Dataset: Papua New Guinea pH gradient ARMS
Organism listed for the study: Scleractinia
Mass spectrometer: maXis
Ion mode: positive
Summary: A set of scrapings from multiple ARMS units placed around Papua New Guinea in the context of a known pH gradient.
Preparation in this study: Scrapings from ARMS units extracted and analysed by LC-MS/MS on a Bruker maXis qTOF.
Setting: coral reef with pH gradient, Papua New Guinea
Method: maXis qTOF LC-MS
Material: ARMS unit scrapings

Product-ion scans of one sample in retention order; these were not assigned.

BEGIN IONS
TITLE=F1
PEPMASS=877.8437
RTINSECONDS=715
90.9391 24
158.9642 31
174.9419 27
217.1002 49
226.9536 100
265.9610 36
336.9331 35
362.9283 32
420.9025 21
430.9173 54
469.9312 61
472.9074 31
540.8857 38
702.8917 23
END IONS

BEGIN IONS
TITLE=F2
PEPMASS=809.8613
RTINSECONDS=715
150.1270 100
151.1322 7
200.9464 5
226.9506 17
265.9611 16
333.9424 5
336.9289 11
362.9267 12
401.9315 8
404.9305 9
430.9181 9
469.9460 7
472.9016 5
634.8936 5
END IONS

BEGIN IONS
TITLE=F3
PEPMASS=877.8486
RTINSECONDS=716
158.9680 32
217.1059 34
226.9505 100
265.9610 57
362.9215 30
401.9417 41
404.9145 46
430.9112 37
469.9290 43
498.9010 24
537.9144 34
539.0507 27
702.8320 26
715.8832 25
END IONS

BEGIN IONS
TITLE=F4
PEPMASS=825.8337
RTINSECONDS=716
158.9628 17
164.1424 29
226.9510 100
227.9589 25
266.9685 19
362.9299 17
409.1619 17
469.9112 27
498.9004 18
503.9114 19
556.8555 19
556.8896 20
608.8910 19
692.8362 33
END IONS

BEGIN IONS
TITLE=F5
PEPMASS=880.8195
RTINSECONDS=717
158.9673 31
217.1039 28
226.9507 100
265.9590 27
404.9104 31
430.9132 24
537.8997 24
605.8976 56
608.8716 62
610.9255 24
673.8871 27
676.8505 24
723.1454 27
741.8848 26
END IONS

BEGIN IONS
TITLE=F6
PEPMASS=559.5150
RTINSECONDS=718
90.9792 4
147.1782 4
158.9630 6
162.9367 4
198.9574 3
216.9173 5
226.9514 8
228.9487 3
330.2006 3
357.1356 3
370.1868 3
431.3407 4
513.3643 3
559.5204 100
END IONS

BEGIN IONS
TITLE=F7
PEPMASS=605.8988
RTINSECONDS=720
129.9890 28
158.9661 26
200.9534 86
221.9697 28
226.9491 100
232.8955 19
265.9627 45
331.1635 18
336.9300 41
362.9209 28
447.9207 21
514.4565 17
603.4595 19
604.2909 19
END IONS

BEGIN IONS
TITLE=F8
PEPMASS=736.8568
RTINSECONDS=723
197.9811 12
226.9501 100
227.9560 10
294.9383 18
362.9235 37
404.9168 16
430.9183 33
431.9113 11
431.9222 11
498.8993 14
566.8831 37
567.9054 15
634.8807 13
702.8604 29
END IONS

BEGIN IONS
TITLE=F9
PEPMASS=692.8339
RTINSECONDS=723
158.9677 16
197.9738 14
216.9225 40
226.9505 100
244.9144 15
265.9602 27
298.9183 18
336.9240 15
352.8841 14
353.9198 15
402.7852 20
409.2213 17
430.9140 17
524.9300 15
END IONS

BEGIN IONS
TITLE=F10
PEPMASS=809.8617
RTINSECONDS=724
150.1265 100
158.9618 20
200.9494 16
226.9512 43
227.9568 11
265.9628 22
294.9412 17
336.9203 27
362.9252 19
401.9301 16
404.9080 14
430.9139 25
472.8931 21
702.8691 14
END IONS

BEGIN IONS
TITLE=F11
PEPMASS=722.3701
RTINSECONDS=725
226.9519 100
233.1622 13
265.9622 19
295.9531 16
362.9274 31
381.1949 14
401.9339 27
410.1643 13
430.9070 20
432.9285 14
446.9008 18
515.9038 17
566.8986 15
685.4659 13
END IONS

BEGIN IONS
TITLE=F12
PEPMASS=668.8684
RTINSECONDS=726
150.1234 10
158.9631 31
226.9504 100
227.9504 9
256.9699 9
270.9695 10
362.9271 43
366.8923 9
430.9109 64
498.9036 35
499.9071 10
566.8912 43
568.8917 14
652.8376 9
END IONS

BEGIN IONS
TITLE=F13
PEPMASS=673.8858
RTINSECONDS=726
129.9905 41
200.9539 73
226.9491 99
227.9547 21
265.9590 100
266.9627 20
294.9370 19
302.0923 19
336.9256 29
404.9169 24
424.9418 26
430.9142 29
551.4664 19
561.5178 20
END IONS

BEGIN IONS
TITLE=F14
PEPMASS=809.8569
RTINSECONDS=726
150.1284 100
158.9608 43
226.9527 55
265.9627 32
294.9487 20
333.9575 13
336.9291 30
362.9203 26
401.9372 38
404.9111 19
430.9082 17
431.9157 26
515.8940 21
537.9120 14
END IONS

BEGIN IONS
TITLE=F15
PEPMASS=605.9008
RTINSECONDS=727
129.9868 58
158.9650 37
197.9780 30
200.9509 85
226.9503 100
241.1916 18
242.9271 26
243.9440 20
265.9642 87
268.9614 20
294.9505 19
300.9446 18
336.9330 30
603.4662 18
END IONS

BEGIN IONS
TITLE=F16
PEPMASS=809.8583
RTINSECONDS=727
135.1150 17
150.1261 70
158.9648 19
201.0054 13
226.9494 100
265.9635 27
266.9557 14
362.9276 26
401.9339 21
404.9192 30
430.9180 17
469.9226 26
498.8938 14
626.8770 12
END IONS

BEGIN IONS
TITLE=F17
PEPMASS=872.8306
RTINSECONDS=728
226.9510 100
227.9624 16
270.9792 15
294.9439 16
362.9247 31
430.9136 83
498.8974 30
668.9276 15
702.8588 22
704.8832 15
770.8730 39
796.8209 16
838.8222 20
870.6534 17
END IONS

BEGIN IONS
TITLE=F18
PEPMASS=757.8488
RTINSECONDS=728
123.0445 20
158.9672 30
226.9508 100
227.9523 19
265.9621 20
362.9327 34
401.9371 20
421.8786 19
430.9282 30
469.9256 27
488.8806 28
540.8796 19
556.8592 33
744.8435 30
END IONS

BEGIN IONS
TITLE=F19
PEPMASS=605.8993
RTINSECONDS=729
129.9861 50
175.0418 14
197.9692 16
200.0306 14
200.9521 100
226.9520 49
227.9507 23
240.0527 14
243.9398 16
265.9626 96
333.9458 15
349.9386 15
362.9119 16
430.9044 15
END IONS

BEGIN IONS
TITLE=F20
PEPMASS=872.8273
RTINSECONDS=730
226.9498 100
265.9611 15
283.9371 16
294.9379 40
362.9303 77
363.9263 17
430.9152 59
494.0418 16
498.9041 18
500.9221 17
566.8937 16
702.8707 22
770.8439 30
869.6774 28
END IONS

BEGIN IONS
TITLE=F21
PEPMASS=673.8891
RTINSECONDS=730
106.9463 17
136.1108 19
158.9639 30
179.9710 18
200.9514 100
226.9495 59
265.9614 90
294.9441 24
301.2147 19
336.9297 40
362.9331 30
374.2792 20
437.1934 17
488.8710 21
END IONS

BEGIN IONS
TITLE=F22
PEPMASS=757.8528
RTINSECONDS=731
158.9656 31
226.9514 100
294.9374 39
362.9281 29
420.8873 37
432.9090 28
469.9239 20
486.9143 31
498.9141 27
597.0211 20
609.9102 20
634.9208 19
673.9505 22
744.8673 22
END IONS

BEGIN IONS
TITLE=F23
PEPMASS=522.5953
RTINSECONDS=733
90.9826 3
135.0041 3
162.9386 3
200.9517 3
226.9483 3
228.9539 3
251.0165 3
268.9616 3
270.3211 3
385.1798 4
423.2571 3
434.9070 3
483.3591 3
522.5953 100
END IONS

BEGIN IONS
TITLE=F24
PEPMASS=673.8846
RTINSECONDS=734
106.9546 19
129.9888 54
136.1142 21
158.9616 27
200.9500 32
226.9501 100
265.9586 83
307.1083 21
311.9331 20
317.1994 20
336.9293 32
362.9303 24
406.1118 20
487.0819 21
END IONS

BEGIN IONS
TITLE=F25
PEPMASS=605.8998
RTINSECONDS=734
129.9838 15
130.9881 21
158.9638 57
197.9731 14
200.9503 100
226.9524 76
243.9276 19
265.9125 21
265.9604 78
309.0435 15
397.1896 15
503.4153 17
602.5002 14
603.4141 15
END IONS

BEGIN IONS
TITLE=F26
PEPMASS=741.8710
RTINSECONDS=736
158.9655 47
200.9501 35
226.9501 100
242.9244 31
265.9619 65
336.9303 54
362.9243 20
401.9419 29
404.9164 50
430.9107 40
433.2307 25
434.8911 20
443.9271 25
540.8792 26
END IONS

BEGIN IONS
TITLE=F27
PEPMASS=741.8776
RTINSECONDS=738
129.9885 19
158.9675 19
226.9509 100
265.9608 61
333.9461 31
336.9258 44
362.9245 26
401.9356 53
404.9220 19
430.9108 46
433.2393 24
469.9282 23
498.9067 24
540.8881 33
END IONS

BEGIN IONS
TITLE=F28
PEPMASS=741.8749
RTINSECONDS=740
200.9521 60
226.9516 100
265.9602 57
294.9406 43
336.9240 54
362.9287 36
385.1736 15
401.9405 32
430.9145 31
433.2336 18
457.1626 16
498.8937 15
577.5012 15
739.6108 17
END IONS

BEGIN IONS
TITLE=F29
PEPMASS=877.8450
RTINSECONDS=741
158.9636 35
200.9554 24
226.9496 100
265.9630 24
336.9261 55
362.9266 32
401.9380 20
404.9236 25
430.9140 42
431.9293 28
469.9265 51
605.9155 36
608.8953 24
702.8947 26
END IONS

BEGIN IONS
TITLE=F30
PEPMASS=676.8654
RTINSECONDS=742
158.9635 47
200.9494 35
226.9516 100
265.9592 21
277.1801 19
322.9744 18
336.9247 70
362.9192 37
378.8864 19
381.2881 20
404.9143 41
430.9160 35
472.9056 29
582.8732 25
END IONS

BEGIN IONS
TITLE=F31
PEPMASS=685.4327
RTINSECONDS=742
150.1272 56
226.9518 19
264.1401 18
265.9610 31
294.9483 17
311.9328 18
399.2067 20
401.9380 25
430.9156 41
470.9484 17
619.4164 18
682.5703 17
683.4256 20
685.4396 100
END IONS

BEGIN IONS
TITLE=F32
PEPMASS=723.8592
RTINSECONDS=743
159.9676 21
200.9537 22
226.9505 100
294.9382 43
313.2699 19
362.9236 42
386.2238 19
398.1299 21
469.9341 29
472.8949 58
522.5939 19
540.8790 26
605.9024 25
685.4459 45
END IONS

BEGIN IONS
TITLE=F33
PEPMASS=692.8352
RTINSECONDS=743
158.9624 26
200.9499 42
216.9203 27
218.9204 30
226.9510 100
227.9585 17
242.9299 17
243.9409 18
294.9350 18
336.9190 25
362.9279 33
380.2513 18
412.8772 17
548.4192 16
END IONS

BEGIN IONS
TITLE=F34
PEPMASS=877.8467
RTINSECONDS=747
158.9685 23
226.9532 98
294.9285 28
336.9302 28
362.9245 59
394.3026 21
401.9359 55
404.9178 34
430.9141 100
469.9269 49
470.9229 23
472.9120 39
540.8880 28
566.9729 20
END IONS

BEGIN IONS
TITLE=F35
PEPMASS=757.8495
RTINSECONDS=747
158.9670 34
226.9514 100
270.9726 30
294.9346 34
362.9169 39
362.9391 46
420.8692 33
420.8849 32
430.9179 32
469.9192 25
488.8736 29
566.8867 29
605.9050 27
608.8808 25
END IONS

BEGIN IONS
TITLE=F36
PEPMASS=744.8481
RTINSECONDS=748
158.9603 22
226.9516 100
266.9598 15
336.9283 19
362.9265 26
404.9179 38
430.9076 18
432.9171 15
433.2279 20
469.9158 36
472.9031 51
474.9211 15
540.8939 31
719.8548 16
END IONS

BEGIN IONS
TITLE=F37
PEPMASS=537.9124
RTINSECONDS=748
106.9668 17
129.9877 63
158.9629 47
159.9674 20
183.0650 17
197.9788 55
200.9494 100
207.0290 18
226.9524 29
305.8535 18
307.1601 23
378.9132 19
493.9703 16
500.2713 18
END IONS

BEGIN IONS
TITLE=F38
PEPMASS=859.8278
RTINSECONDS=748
132.9861 18
158.9635 31
226.9510 100
233.1619 16
290.1339 16
294.9508 18
362.9393 39
430.9137 48
431.9281 16
447.9038 18
498.8852 20
702.8779 16
820.9663 21
838.8397 19
END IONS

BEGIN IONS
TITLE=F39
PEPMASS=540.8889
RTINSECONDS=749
129.9869 24
135.0061 15
158.9648 43
160.9659 13
197.9729 13
198.9879 16
200.9526 100
200.9889 13
226.9511 33
265.9644 13
287.0913 13
336.9240 14
473.2706 15
537.5782 30
END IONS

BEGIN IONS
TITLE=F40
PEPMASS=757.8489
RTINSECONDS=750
158.9573 26
226.9491 100
265.9609 17
430.9147 55
488.8749 34
498.8962 27
512.9438 17
556.8759 19
566.8854 19
608.8686 19
625.2051 16
676.8612 17
741.8564 31
755.4498 19
END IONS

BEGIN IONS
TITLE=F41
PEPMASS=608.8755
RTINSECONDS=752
200.9528 46
226.9496 43
242.9327 12
249.1569 14
265.9629 33
268.9688 16
270.9779 24
274.1272 14
336.9282 100
337.9369 14
379.9372 14
401.9395 17
430.9167 14
498.8867 14
END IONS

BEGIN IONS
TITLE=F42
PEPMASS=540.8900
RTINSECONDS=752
90.9771 10
129.9885 25
133.9842 9
135.0020 12
158.9655 25
174.9525 10
200.9505 100
226.9505 30
242.9321 10
265.0986 10
265.9688 17
352.2101 11
537.5818 12
538.2326 10
END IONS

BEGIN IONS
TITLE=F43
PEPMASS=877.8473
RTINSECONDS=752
197.0947 19
200.9524 17
226.9498 100
265.9604 19
336.9498 18
362.9319 37
401.9378 44
430.9193 31
469.9270 19
472.9031 28
537.9179 26
540.8902 37
566.8984 17
605.9083 23
END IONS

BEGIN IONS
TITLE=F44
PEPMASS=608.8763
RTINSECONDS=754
106.9566 15
129.9848 23
135.0020 13
158.9627 15
200.9514 100
201.9525 27
226.9503 62
248.1433 12
270.9829 14
279.1985 18
310.2762 13
336.9258 14
366.9043 12
430.9201 13
END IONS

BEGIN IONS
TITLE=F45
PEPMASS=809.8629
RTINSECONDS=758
150.1284 35
158.9652 32
226.9488 100
228.9537 28
242.9206 29
265.9639 69
289.1277 20
336.9225 31
362.9244 76
401.9400 50
404.9089 33
430.9053 39
431.9178 26
469.9221 25
END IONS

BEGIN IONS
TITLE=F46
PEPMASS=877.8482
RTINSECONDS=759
160.9685 25
226.9495 100
242.9243 23
265.9616 27
333.9509 36
336.9195 29
401.9393 35
430.9204 35
469.9279 48
472.9062 50
498.9001 28
537.9167 49
540.9013 46
566.8867 33
END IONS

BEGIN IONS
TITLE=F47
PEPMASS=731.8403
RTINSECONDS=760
158.9636 19
174.9367 18
216.9266 17
226.9519 100
243.9486 19
362.9277 21
418.9532 18
430.9033 30
438.2967 18
447.9010 20
566.8837 25
634.8763 19
661.4089 18
729.5579 18
END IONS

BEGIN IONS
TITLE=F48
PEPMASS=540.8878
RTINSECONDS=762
129.9895 40
135.0043 29
158.9632 39
183.1083 15
197.9770 31
200.9494 100
226.9496 30
265.1471 16
265.9623 29
269.1383 16
322.1131 16
376.9676 16
483.2461 17
538.6019 25
END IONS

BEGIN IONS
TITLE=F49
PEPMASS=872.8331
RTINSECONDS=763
158.9612 26
226.9486 100
242.9254 20
294.9456 25
362.9264 58
363.9286 23
393.2909 18
430.9172 58
499.9187 24
566.8892 28
634.8681 31
702.8577 23
770.8347 37
838.8429 27
END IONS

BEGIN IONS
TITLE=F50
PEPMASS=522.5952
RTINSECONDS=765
129.9900 15
158.9637 19
235.1189 16
248.9402 12
250.9728 11
252.8744 11
304.9427 13
338.8997 12
375.2270 12
456.2301 13
479.1163 12
506.5950 11
518.7433 15
522.5983 100
END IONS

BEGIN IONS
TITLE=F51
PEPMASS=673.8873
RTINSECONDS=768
129.9877 8
158.9635 14
162.0511 7
200.9017 7
200.9514 23
226.9513 100
228.9700 8
265.9638 29
294.9555 7
298.9018 8
305.1620 7
333.9503 13
336.9242 23
542.2853 8
END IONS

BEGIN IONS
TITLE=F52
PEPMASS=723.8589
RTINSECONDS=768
135.0044 32
158.9632 28
226.9519 100
294.9395 17
315.0023 20
362.9245 33
430.9106 31
445.3627 20
447.9046 23
540.8820 23
541.9331 19
543.0410 16
566.8777 23
685.4365 42
END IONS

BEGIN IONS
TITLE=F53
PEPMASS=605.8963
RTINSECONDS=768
129.9872 28
132.9841 19
158.9655 23
197.9795 44
198.9591 34
200.9534 100
226.9520 94
242.9264 17
243.9377 17
265.9636 67
335.2353 20
441.2939 18
541.4375 17
603.4069 29
END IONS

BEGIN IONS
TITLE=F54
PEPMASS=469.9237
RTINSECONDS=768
106.9547 16
129.9884 100
158.9575 18
197.9730 22
199.9776 19
200.9503 23
209.0747 15
216.0455 19
216.9210 19
226.9543 19
232.0486 20
240.9915 18
405.1181 17
467.4875 17
END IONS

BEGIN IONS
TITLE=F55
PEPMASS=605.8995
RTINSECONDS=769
129.9850 22
158.9617 16
197.9723 21
198.9788 10
200.9502 76
226.9494 88
265.9620 100
298.9142 10
310.9274 11
330.2458 12
336.9306 17
339.2540 11
447.8969 11
475.3886 16
END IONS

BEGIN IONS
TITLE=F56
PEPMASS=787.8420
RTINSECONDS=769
158.9651 38
226.9520 100
242.9240 29
243.9434 22
310.9169 22
362.9284 51
363.9431 19
378.8959 19
379.9048 21
430.9109 37
446.8949 22
447.9190 21
469.9130 27
472.8963 29
END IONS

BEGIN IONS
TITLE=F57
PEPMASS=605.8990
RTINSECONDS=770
129.9846 35
158.9649 42
174.9331 19
197.9743 19
200.9493 79
226.9511 83
231.0537 16
264.9188 18
265.9623 100
294.9390 17
336.9250 22
337.0976 16
373.9845 24
439.1405 17
END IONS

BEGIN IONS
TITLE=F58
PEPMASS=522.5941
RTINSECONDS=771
123.0396 9
129.9870 9
158.9615 8
179.9700 8
222.0081 8
226.8739 7
226.9489 12
264.1387 8
270.3061 9
281.1389 8
283.1145 8
321.1940 13
388.9723 8
522.5948 100
END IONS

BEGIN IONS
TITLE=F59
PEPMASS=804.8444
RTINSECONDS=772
158.9617 21
200.9547 12
226.9518 100
227.9485 11
294.9384 29
362.9248 52
401.9514 13
430.9132 96
498.8979 30
566.8816 40
634.8687 24
702.9605 12
770.8278 13
770.8746 12
END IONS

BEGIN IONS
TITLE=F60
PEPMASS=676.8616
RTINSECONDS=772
158.9632 21
200.9535 32
226.9537 100
265.9612 43
294.9433 25
336.9261 19
362.9291 30
401.9336 37
404.9134 42
430.9198 63
469.9237 30
470.9346 22
476.0103 19
498.9080 23
END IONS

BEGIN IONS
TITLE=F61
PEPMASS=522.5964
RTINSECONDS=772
109.1055 11
158.9611 13
200.9481 18
226.9526 28
230.9214 12
270.3209 10
277.1763 10
281.2100 10
349.2499 9
371.9679 13
433.2564 14
437.2215 10
475.3502 12
522.5969 100
END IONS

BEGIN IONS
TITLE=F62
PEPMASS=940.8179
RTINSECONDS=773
132.9819 13
158.9635 32
226.9520 100
362.9268 45
367.1069 13
430.9145 55
432.9195 12
498.8997 16
566.8929 21
605.9254 12
635.8823 22
667.8234 12
741.8743 20
838.8389 15
END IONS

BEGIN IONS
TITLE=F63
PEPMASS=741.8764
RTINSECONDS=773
200.9539 20
226.9530 100
265.9631 87
294.9388 28
336.9279 51
353.1786 17
362.9320 43
401.9450 18
404.9176 35
420.8830 20
430.9175 25
487.4472 16
498.9011 21
582.8840 24
END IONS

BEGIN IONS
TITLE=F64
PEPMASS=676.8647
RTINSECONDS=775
200.9522 61
226.9545 100
242.9244 27
243.9416 35
265.9608 58
294.9527 24
336.9288 99
337.9187 24
362.9313 42
401.9415 53
404.9128 75
430.9172 31
472.8997 56
651.8763 29
END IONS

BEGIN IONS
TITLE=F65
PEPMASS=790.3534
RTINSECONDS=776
226.9483 100
227.9524 22
294.9419 30
336.9290 22
362.9260 38
378.9211 23
430.9141 59
446.8864 26
447.9115 46
448.9221 25
498.9008 23
514.8745 25
583.8582 22
676.8610 34
END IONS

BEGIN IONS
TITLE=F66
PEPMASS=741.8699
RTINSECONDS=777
195.0990 15
200.9518 21
226.9509 100
265.9596 49
311.0124 15
333.9426 15
336.9265 41
362.9284 31
401.9423 24
404.9107 32
430.9069 14
472.8974 19
498.9191 16
566.8715 14
END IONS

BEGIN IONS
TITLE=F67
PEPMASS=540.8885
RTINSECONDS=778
111.9133 14
129.9863 32
132.9979 11
158.9595 23
175.0317 15
200.9525 100
226.9518 47
242.9263 13
265.9613 11
270.9775 15
277.1441 15
328.1277 14
379.9298 13
510.3336 11
END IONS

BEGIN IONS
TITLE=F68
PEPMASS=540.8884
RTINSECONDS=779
106.9541 18
129.9863 30
135.0036 17
158.9642 23
200.9524 100
201.9551 16
226.9510 44
230.9373 15
240.9576 15
243.9480 22
265.9697 14
266.9638 14
449.2267 16
480.2327 16
END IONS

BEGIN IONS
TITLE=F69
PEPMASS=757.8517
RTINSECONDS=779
226.9506 100
336.9282 12
339.0504 12
352.8943 25
393.2944 13
404.9210 28
414.9307 14
420.8832 16
430.9141 19
438.8975 15
472.9144 15
537.9146 16
540.8956 18
608.8812 16
END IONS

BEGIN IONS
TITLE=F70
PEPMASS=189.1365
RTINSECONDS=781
121.0855 17
133.0803 8
133.0964 9
134.0953 100
134.9580 13
135.0990 17
148.1111 22
149.1188 48
150.1277 22
156.0824 10
161.1199 11
172.1080 11
173.1081 13
174.1181 9
END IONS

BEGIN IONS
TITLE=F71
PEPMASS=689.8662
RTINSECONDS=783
158.9619 24
200.9528 41
216.9250 16
226.9513 100
227.9488 17
265.9662 30
270.9781 18
336.9306 46
362.9265 37
430.9134 48
438.9403 18
472.9126 22
540.8940 17
584.1689 21
END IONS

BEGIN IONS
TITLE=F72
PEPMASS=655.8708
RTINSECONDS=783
158.9639 37
226.9518 100
227.9505 26
294.9385 27
336.9283 30
340.1441 22
362.9300 39
404.9147 41
430.9164 36
469.9265 22
472.9100 61
540.9043 52
566.9113 29
608.8852 40
END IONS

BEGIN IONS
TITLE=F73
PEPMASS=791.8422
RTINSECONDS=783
158.9646 54
197.9783 15
226.9525 100
265.9625 15
353.2691 16
362.9272 60
401.9318 18
404.9269 18
430.9198 42
498.9190 18
540.8920 21
566.8881 23
719.8764 15
744.8548 21
END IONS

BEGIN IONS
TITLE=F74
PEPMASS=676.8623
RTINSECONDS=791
106.9545 11
158.9637 15
158.9824 9
200.9519 90
201.0029 10
226.9489 85
242.9244 16
268.9380 10
336.9265 100
362.9262 26
378.9063 19
404.9147 30
430.9077 13
514.9016 11
END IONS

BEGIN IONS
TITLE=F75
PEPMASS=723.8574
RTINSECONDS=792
158.9639 34
200.9563 15
226.9487 100
228.9460 20
336.9293 16
362.9224 39
404.9254 16
430.9175 25
472.8956 13
498.9043 15
540.8928 14
566.8824 24
608.8914 16
676.8832 13
END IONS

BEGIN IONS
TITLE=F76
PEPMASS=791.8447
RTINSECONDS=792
158.9628 46
226.9519 100
244.9182 18
294.9337 19
336.9355 24
362.9277 66
363.9364 19
430.9131 61
472.9042 24
498.9053 34
540.8934 33
566.8873 25
634.8677 23
702.8691 21
END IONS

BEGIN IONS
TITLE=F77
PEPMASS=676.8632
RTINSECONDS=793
158.9633 15
200.9521 100
201.9545 15
226.9500 84
242.9255 14
270.9813 14
310.9252 12
336.9273 54
362.9310 23
372.8831 11
404.9205 21
410.2331 10
430.9133 13
446.9098 13
END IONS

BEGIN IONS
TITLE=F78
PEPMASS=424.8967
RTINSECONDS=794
90.9747 24
158.9621 12
186.9168 8
206.1108 10
207.1378 15
214.9115 10
220.9342 100
221.9427 10
231.0033 11
238.9451 9
288.9183 16
300.9124 9
304.9076 10
337.1613 10
END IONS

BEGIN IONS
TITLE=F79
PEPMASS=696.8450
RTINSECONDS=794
158.9651 14
220.9378 6
226.9496 38
288.9215 100
289.9309 10
322.8633 6
354.8937 7
356.9085 18
362.9273 7
404.8969 8
424.8956 26
430.9167 9
536.8707 7
580.7989 7
END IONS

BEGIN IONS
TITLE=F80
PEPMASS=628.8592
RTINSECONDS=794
158.9645 21
220.9308 28
226.9503 13
226.9978 6
288.9221 100
288.9625 8
289.9204 9
289.9476 6
294.9505 6
336.9201 11
356.9136 7
362.9294 7
424.9004 10
460.8832 6
END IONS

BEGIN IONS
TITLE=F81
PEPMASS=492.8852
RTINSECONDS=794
158.9640 23
176.9745 6
200.9548 7
216.9278 6
220.9345 100
226.9509 7
238.9499 6
278.8624 6
288.9208 34
289.9279 9
295.1796 8
350.9035 7
438.8506 8
491.2979 7
END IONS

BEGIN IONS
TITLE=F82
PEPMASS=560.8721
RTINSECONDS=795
158.9617 19
200.9612 5
218.9182 7
220.9348 81
222.9561 5
226.9514 21
262.9219 6
282.9015 5
288.9212 100
351.8922 5
356.9131 5
366.8847 5
440.8415 5
505.3408 6
END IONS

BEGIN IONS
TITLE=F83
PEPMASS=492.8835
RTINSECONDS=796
90.9751 12
158.9668 16
164.9339 10
220.9344 100
226.9468 24
238.9410 11
282.9016 10
288.9202 65
300.9106 14
308.9102 9
318.8849 13
443.3189 10
462.8509 10
491.3211 10
END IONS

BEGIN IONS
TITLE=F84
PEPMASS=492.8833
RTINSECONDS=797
158.9604 54
200.9578 19
214.9194 20
220.9333 100
232.9290 27
238.9454 25
256.9796 20
285.1453 21
288.9242 56
289.9319 25
336.8825 18
358.8894 21
394.8604 24
453.1996 21
END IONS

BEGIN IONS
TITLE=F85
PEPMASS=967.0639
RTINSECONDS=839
122.1631 5
722.7484 11
804.7503 9
854.6923 8
922.0109 100
922.1797 13
922.8500 6
923.0055 35
923.0742 15
923.2465 8
924.0475 9
927.1414 10
928.5478 5
944.9080 8
END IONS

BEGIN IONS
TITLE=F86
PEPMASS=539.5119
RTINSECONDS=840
401.8910 20
424.4659 34
442.4917 48
442.7490 20
443.3103 21
451.5036 34
480.4775 41
489.4916 19
489.9821 22
498.4941 100
498.9946 40
499.0880 20
507.4978 81
507.9926 36
END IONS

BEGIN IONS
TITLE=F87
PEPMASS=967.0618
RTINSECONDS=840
107.9652 17
612.8307 17
713.7504 8
815.1545 12
832.5709 7
872.0475 11
921.4658 6
921.6289 6
921.8948 8
922.0031 100
922.2936 10
922.3735 13
923.0211 32
924.1621 8
END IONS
